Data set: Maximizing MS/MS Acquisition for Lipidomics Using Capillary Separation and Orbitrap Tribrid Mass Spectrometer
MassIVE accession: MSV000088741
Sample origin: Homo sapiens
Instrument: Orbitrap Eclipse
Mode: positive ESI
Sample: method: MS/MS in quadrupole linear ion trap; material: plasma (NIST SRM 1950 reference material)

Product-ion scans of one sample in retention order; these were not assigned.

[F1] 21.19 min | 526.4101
{253.0921, 100.0}
{526.4100, 66.7}
{111.1430, 58.4}
{83.0241, 38.7}
{125.0640, 30.4}
{183.9830, 21.2}
{207.1320, 19.5}
{104.0410, 18.1}
{209.0930, 16.9}
{99.0990, 16.6}
{161.0960, 16.1}
{153.0020, 15.6}
{149.0860, 14.5}
{89.0431, 11.2}
{133.1391, 11.2}
{327.2920, 10.2}
{235.1120, 10.1}
{470.1790, 10.0}
{191.1240, 8.3}
{185.0110, 8.2}
{123.0510, 8.1}
{109.1430, 7.5}

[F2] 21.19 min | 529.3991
{184.0200, 100.0}
{457.3061, 91.4}
{104.1251, 75.4}
{401.2440, 37.7}
{185.0780, 25.2}
{512.4020, 23.5}
{513.3781, 22.5}
{369.2740, 8.8}
{474.3370, 7.9}
{86.0620, 5.8}
{418.2480, 4.5}
{347.4150, 2.6}
{101.9940, 2.4}
{60.0890, 2.2}
{495.4650, 1.9}
{125.0540, 1.9}
{453.4130, 1.7}
{452.3281, 1.6}
{513.8990, 1.5}
{56.9810, 1.5}
{87.1171, 1.4}
{458.0901, 1.3}

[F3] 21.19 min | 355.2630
{187.0950, 100.0}
{57.0410, 98.7}
{299.2111, 61.4}
{355.2581, 54.3}
{284.9900, 46.2}
{73.0260, 31.1}
{243.1201, 30.7}
{91.0490, 29.0}
{229.1120, 25.8}
{225.1351, 12.2}
{281.2080, 9.3}
{215.0381, 7.8}
{249.1990, 7.4}
{109.1430, 6.9}
{83.0500, 6.3}
{123.0470, 6.3}
{269.1190, 6.2}
{163.0940, 6.0}
{111.0291, 5.9}
{271.2230, 5.5}
{267.2130, 5.2}
{95.0970, 5.2}

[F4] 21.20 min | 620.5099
{227.2220, 100.0}
{184.0400, 20.1}
{496.8011, 8.8}
{454.6731, 7.7}
{538.9200, 5.6}
{602.5180, 5.0}
{511.6180, 4.7}
{469.9030, 4.3}
{412.7030, 4.0}
{537.3300, 3.9}
{512.0260, 3.9}
{352.1221, 3.4}
{227.7621, 3.3}
{452.2740, 3.2}
{121.0930, 3.2}
{428.0200, 2.9}
{525.9850, 2.2}
{543.4880, 2.0}
{356.8181, 2.0}
{584.7920, 1.7}
{123.0060, 1.7}
{602.1470, 1.7}

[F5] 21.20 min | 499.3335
{443.2430, 100.0}
{387.2480, 19.9}
{331.2050, 3.9}
{442.8290, 3.0}
{481.4080, 2.1}
{184.1720, 2.0}
{343.2511, 1.9}
{186.0600, 1.4}
{104.0990, 1.2}
{387.8510, 1.2}

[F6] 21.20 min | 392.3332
{149.0031, 100.0}
{149.9550, 48.2}
{314.3430, 18.1}
{56.9601, 15.3}
{71.0210, 15.3}
{166.9790, 9.3}
{168.0690, 5.3}
{72.0861, 3.5}
{372.2730, 2.7}
{99.0410, 2.3}
{57.9741, 1.7}
{314.8271, 1.2}
{73.9130, 1.1}

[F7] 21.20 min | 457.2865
{401.2790, 100.0}
{345.1750, 28.9}
{289.0891, 3.8}
{56.9551, 1.1}

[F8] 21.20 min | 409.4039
{57.0580, 100.0}
{71.0070, 88.0}
{95.0590, 75.9}
{353.2420, 75.6}
{109.0640, 63.1}
{81.1001, 53.9}
{135.1020, 53.3}
{111.0790, 53.2}
{123.1251, 49.1}
{82.9670, 46.7}
{391.2851, 43.2}
{85.1151, 43.1}
{68.9560, 41.0}
{373.3660, 41.0}
{149.1530, 39.5}
{297.1860, 38.3}
{177.0210, 33.3}
{392.2510, 31.2}
{187.0950, 28.7}
{228.8880, 27.8}
{271.1861, 26.6}
{121.0640, 25.8}

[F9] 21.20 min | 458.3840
{402.2950, 100.0}
{458.3830, 87.2}
{127.0331, 20.1}
{346.0880, 19.9}
{308.3260, 13.8}
{181.0681, 10.6}
{345.0941, 9.5}
{401.3900, 8.5}
{401.0690, 7.8}
{203.0140, 7.4}
{199.0560, 4.5}
{315.2791, 3.5}
{109.0570, 3.5}
{153.0960, 3.4}
{289.1500, 3.0}
{165.1130, 2.5}
{121.0670, 2.4}
{70.9890, 2.4}
{133.0750, 2.1}
{185.0820, 2.1}
{217.1961, 1.7}
{74.0750, 1.6}

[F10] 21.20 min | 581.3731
{411.0260, 100.0}
{525.3010, 73.5}
{275.0920, 72.4}
{196.9811, 61.7}
{481.2850, 35.5}
{469.0710, 23.6}
{563.3491, 18.4}
{229.2561, 14.1}
{239.0171, 9.3}
{545.4401, 9.3}
{123.0390, 9.2}
{552.1791, 9.0}
{469.4051, 8.9}
{104.0491, 8.3}
{95.0031, 7.9}
{413.0560, 7.5}
{184.0911, 7.3}
{302.1771, 7.2}
{336.9060, 7.1}
{244.0101, 6.0}
{433.0700, 5.9}
{379.2660, 5.8}

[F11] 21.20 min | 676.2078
{552.9720, 100.0}
{468.8730, 83.9}
{384.7860, 81.3}
{510.9880, 81.2}
{231.2000, 74.9}
{426.7201, 60.8}
{525.9440, 47.9}
{230.1670, 39.2}
{356.8091, 37.9}
{399.7840, 36.2}
{483.8070, 32.1}
{441.7130, 29.3}
{184.0851, 22.6}
{400.7830, 17.9}
{371.9230, 11.4}
{509.2471, 8.7}
{584.8600, 7.6}
{427.2320, 7.5}
{553.5620, 6.7}
{442.7260, 6.0}
{510.6241, 5.7}
{484.7190, 4.8}

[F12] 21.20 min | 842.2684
{184.0401, 100.0}
{617.1210, 43.7}
{616.1050, 28.5}
{657.2050, 21.4}
{74.0350, 14.1}
{292.2620, 13.6}
{124.8470, 13.4}
{656.8430, 13.3}
{641.3110, 12.3}
{380.2301, 12.0}
{662.6741, 11.7}
{627.3630, 11.4}
{657.9760, 10.9}
{185.1650, 10.9}
{557.0400, 10.8}
{457.3810, 10.8}
{656.1090, 10.7}
{769.1011, 10.3}
{713.3591, 10.1}
{696.6580, 8.9}
{652.9240, 8.8}
{123.0470, 8.7}

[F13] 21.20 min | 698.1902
{239.0240, 100.0}
{225.1190, 91.9}
{221.0491, 82.1}
{295.1090, 59.7}
{299.0050, 58.9}
{369.0570, 49.6}
{119.0650, 43.9}
{149.0600, 42.9}
{167.0130, 24.4}
{569.2811, 17.3}
{120.0790, 14.6}
{634.0031, 12.2}
{227.1121, 11.9}
{555.8651, 9.7}
{281.0490, 8.6}
{72.8960, 8.2}
{313.0951, 8.0}
{355.1050, 7.1}
{513.6790, 7.0}
{625.1531, 6.0}
{132.9810, 5.8}
{133.9550, 5.0}

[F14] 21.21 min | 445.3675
{203.0870, 100.0}
{358.9210, 71.7}
{139.1001, 64.1}
{204.1010, 56.1}
{56.9850, 29.9}
{185.0990, 28.2}
{149.0580, 27.1}
{71.0401, 25.5}
{307.3370, 24.4}
{83.0630, 24.2}
{68.9701, 23.5}
{165.0090, 21.1}
{97.1000, 20.8}
{73.0031, 20.2}
{137.0470, 18.2}
{111.1220, 18.2}
{95.1011, 18.1}
{81.0120, 17.1}
{417.4090, 16.6}
{91.0280, 16.4}
{193.0611, 15.3}
{109.0960, 14.8}

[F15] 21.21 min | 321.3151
{57.0031, 100.0}
{81.0551, 95.3}
{95.0451, 86.5}
{85.0820, 82.5}
{71.0230, 72.9}
{97.0710, 53.5}
{304.1300, 50.8}
{141.1461, 43.9}
{69.0791, 41.2}
{82.0240, 40.3}
{83.0751, 32.2}
{109.1260, 31.0}
{96.0581, 30.3}
{124.1580, 29.9}
{67.0010, 27.6}
{123.1040, 26.6}
{208.1371, 26.4}
{86.0670, 25.7}
{57.9470, 24.0}
{72.0630, 22.4}
{142.1360, 21.9}
{111.0041, 20.8}

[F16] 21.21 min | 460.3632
{384.3270, 100.0}
{159.0161, 71.9}
{405.3951, 37.4}
{160.0540, 19.8}
{227.1780, 18.8}
{149.0250, 15.1}
{225.0451, 13.2}
{56.9501, 12.1}
{223.0040, 12.0}
{340.2921, 11.5}
{383.3670, 10.5}
{240.0760, 10.5}
{241.1650, 9.1}
{95.1180, 8.2}
{221.0800, 7.7}
{301.1640, 7.5}
{384.8871, 7.4}
{81.1151, 7.0}
{85.0330, 6.9}
{109.0841, 6.9}
{151.0640, 6.8}
{370.9621, 6.8}

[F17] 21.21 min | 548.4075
{376.4641, 100.0}
{394.3961, 72.2}
{530.4310, 55.8}
{474.4010, 10.0}
{154.9990, 6.4}
{184.1310, 6.0}
{103.9660, 5.6}
{367.2550, 5.3}
{119.1040, 5.1}
{109.0850, 3.6}
{141.9780, 3.4}
{328.2410, 3.3}
{531.2761, 3.0}
{227.1901, 2.4}
{407.3251, 2.2}
{177.1040, 2.1}
{377.0630, 2.0}
{69.0301, 2.0}
{110.0820, 2.0}
{95.1151, 2.0}
{140.8430, 2.0}
{385.1780, 2.0}

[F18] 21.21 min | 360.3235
{343.2230, 100.0}
{81.0250, 77.9}
{109.0860, 70.1}
{305.0540, 67.1}
{129.0510, 63.1}
{249.1120, 58.8}
{228.8121, 52.0}
{301.1350, 46.6}
{149.0270, 44.8}
{163.0610, 43.8}
{56.9201, 42.7}
{135.0551, 41.1}
{137.0461, 38.8}
{94.9671, 37.0}
{123.1410, 33.5}
{71.0230, 31.2}
{215.0500, 28.1}
{212.9790, 23.9}
{151.0810, 23.8}
{172.9561, 23.7}
{279.0890, 23.5}
{121.1050, 23.0}

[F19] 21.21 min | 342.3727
{57.0370, 100.0}
{85.1050, 41.7}
{71.0980, 36.2}
{83.1180, 24.6}
{99.0210, 21.4}
{286.1910, 14.8}
{91.1270, 12.4}
{111.1330, 11.8}
{100.1030, 11.4}
{97.0880, 10.7}
{68.9251, 10.0}
{123.0350, 9.7}
{109.0510, 8.7}
{161.0560, 7.7}
{55.0110, 7.4}
{202.1921, 6.7}
{200.2430, 6.5}
{285.2131, 6.4}
{268.0831, 5.4}
{73.0350, 5.3}
{161.9971, 4.8}
{86.0911, 4.7}

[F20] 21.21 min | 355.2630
{56.9411, 100.0}
{300.2401, 62.6}
{188.0880, 58.8}
{187.0690, 58.3}
{286.0980, 42.1}
{244.1171, 25.8}
{73.0891, 22.2}
{91.0320, 19.9}
{230.0821, 13.3}
{57.9670, 12.9}
{229.1950, 12.2}
{216.1050, 11.8}
{285.0210, 10.6}
{299.0821, 10.3}
{243.0281, 10.0}
{111.0160, 9.8}
{83.0480, 9.2}
{282.2010, 8.3}
{249.1521, 8.3}
{69.0230, 7.3}
{163.0781, 6.4}
{85.0650, 6.3}

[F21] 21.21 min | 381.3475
{86.0370, 100.0}
{95.0591, 47.4}
{97.0171, 32.2}
{83.0460, 32.0}
{81.0540, 31.6}
{109.1410, 27.4}
{265.2850, 24.2}
{121.0720, 21.3}
{57.0551, 20.2}
{135.0981, 19.8}
{71.0900, 16.6}
{123.1570, 15.5}
{111.1260, 15.4}
{67.0240, 15.2}
{85.0201, 11.7}
{149.0880, 7.2}
{107.0031, 6.9}
{363.2640, 6.4}
{247.1440, 6.2}
{163.1481, 6.1}
{93.0320, 5.7}
{212.9951, 5.4}

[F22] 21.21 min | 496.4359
{184.0640, 100.0}
{341.3770, 64.3}
{104.0751, 59.0}
{340.3400, 27.3}
{185.1170, 26.3}
{479.3600, 22.3}
{105.0861, 15.4}
{284.2420, 7.7}
{283.2000, 7.3}
{124.1201, 5.8}
{86.0991, 5.0}
{441.2050, 3.4}
{314.2211, 2.6}
{81.0270, 2.4}
{258.0130, 2.2}
{60.0131, 1.9}
{341.9231, 1.7}
{197.0730, 1.6}
{301.0370, 1.4}
{71.0630, 1.4}
{367.4050, 1.4}
{111.0981, 1.3}

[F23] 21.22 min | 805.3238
{310.2451, 100.0}
{267.2751, 35.2}
{183.1810, 13.0}
{184.0291, 10.0}
{95.1030, 9.0}
{109.1301, 7.5}
{284.2220, 4.6}
{83.0780, 3.6}
{292.2361, 3.6}
{97.0880, 3.5}
{310.8181, 3.2}
{71.0260, 3.0}
{185.1140, 2.9}
{81.1130, 2.5}
{123.1391, 2.4}
{266.2860, 2.0}
{328.0951, 1.8}
{787.4481, 1.7}
{622.6430, 1.7}
{85.0420, 1.7}
{249.1381, 1.5}
{267.7470, 1.4}

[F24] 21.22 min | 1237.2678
{238.2511, 100.0}
{140.0281, 17.2}
{255.2621, 13.9}
{126.0970, 12.3}
{168.0640, 9.6}
{112.1250, 9.2}
{154.0670, 9.0}
{182.0600, 8.2}
{98.1141, 5.8}
{104.0230, 5.0}
{299.3100, 4.8}
{759.1860, 3.2}
{96.9781, 2.9}
{760.4490, 2.7}
{1028.2941, 2.2}
{574.8441, 2.0}
{221.1301, 1.9}
{281.0230, 1.8}
{490.3070, 1.8}
{791.0110, 1.7}
{315.3190, 1.7}
{774.7350, 1.7}

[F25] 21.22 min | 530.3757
{184.0300, 100.0}
{104.1031, 78.2}
{457.2870, 60.1}
{185.0560, 30.4}
{512.3461, 23.5}
{105.0960, 23.0}
{401.1300, 15.0}
{513.2900, 10.8}
{474.3560, 9.6}
{86.0630, 6.1}
{418.3420, 6.0}
{369.2750, 5.9}
{513.6080, 5.1}
{347.2950, 4.6}
{258.0341, 3.8}
{109.0930, 1.9}
{473.4791, 1.7}
{59.9330, 1.5}
{56.9340, 1.4}
{81.0570, 1.4}
{495.4870, 1.3}
{453.4810, 1.3}

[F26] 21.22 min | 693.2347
{677.2800, 100.0}
{551.9130, 53.8}
{633.8790, 50.4}
{467.8871, 27.5}
{509.8571, 25.7}
{524.9821, 18.6}
{384.8071, 18.4}
{230.2371, 17.8}
{398.7860, 17.6}
{648.5390, 17.2}
{510.9650, 16.3}
{592.4210, 15.1}
{583.7820, 14.1}
{231.1541, 12.5}
{482.7961, 11.6}
{184.1120, 11.4}
{383.8330, 10.8}
{425.7300, 10.1}
{441.8430, 10.0}
{440.5161, 9.3}
{399.9741, 8.6}
{468.8441, 8.1}

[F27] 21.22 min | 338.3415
{283.3010, 100.0}
{87.9630, 24.5}
{56.9470, 21.0}
{69.0040, 18.2}
{284.2740, 15.2}
{84.1120, 15.0}
{97.0681, 14.7}
{85.1170, 11.8}
{283.9450, 11.6}
{100.1320, 10.6}
{54.9491, 10.1}
{71.0680, 9.5}
{210.1261, 9.2}
{98.0030, 8.5}
{305.1461, 8.3}
{111.0540, 7.6}
{323.3941, 7.5}
{177.1260, 7.0}
{149.0541, 7.0}
{95.0711, 6.6}
{276.9850, 6.5}
{322.2821, 6.2}

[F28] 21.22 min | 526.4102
{471.3640, 100.0}
{415.2531, 23.0}
{111.0630, 2.1}
{359.0771, 1.9}
{253.1570, 1.5}
{83.0290, 1.4}
{472.3670, 1.0}

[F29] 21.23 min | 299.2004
{187.0831, 100.0}
{57.0000, 94.4}
{281.0670, 30.5}
{229.0890, 21.0}
{243.1730, 20.2}
{225.1600, 15.1}
{169.0190, 11.2}
{159.0081, 10.6}
{107.0430, 9.8}
{95.0080, 9.6}
{130.9970, 8.7}
{201.1470, 8.0}
{215.0750, 7.8}
{71.0660, 7.5}
{135.0521, 7.1}
{123.1070, 6.7}
{253.1800, 6.7}
{173.0150, 6.6}
{54.9250, 6.4}
{118.9861, 6.3}
{282.8500, 6.2}
{81.0480, 6.1}

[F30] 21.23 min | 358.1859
{99.0520, 100.0}
{303.1601, 67.4}
{100.0440, 44.2}
{270.0981, 14.3}
{341.2061, 14.1}
{56.9190, 12.9}
{54.9640, 8.0}
{72.9290, 7.4}
{177.1320, 7.0}
{226.0540, 4.9}
{69.0540, 4.7}
{81.0230, 4.5}
{149.0551, 3.6}
{225.0040, 3.5}
{201.2160, 3.5}
{71.0470, 3.4}
{56.0280, 3.1}
{91.0291, 2.9}
{265.1370, 2.9}
{238.1021, 2.8}
{89.0860, 2.6}
{85.0250, 2.5}
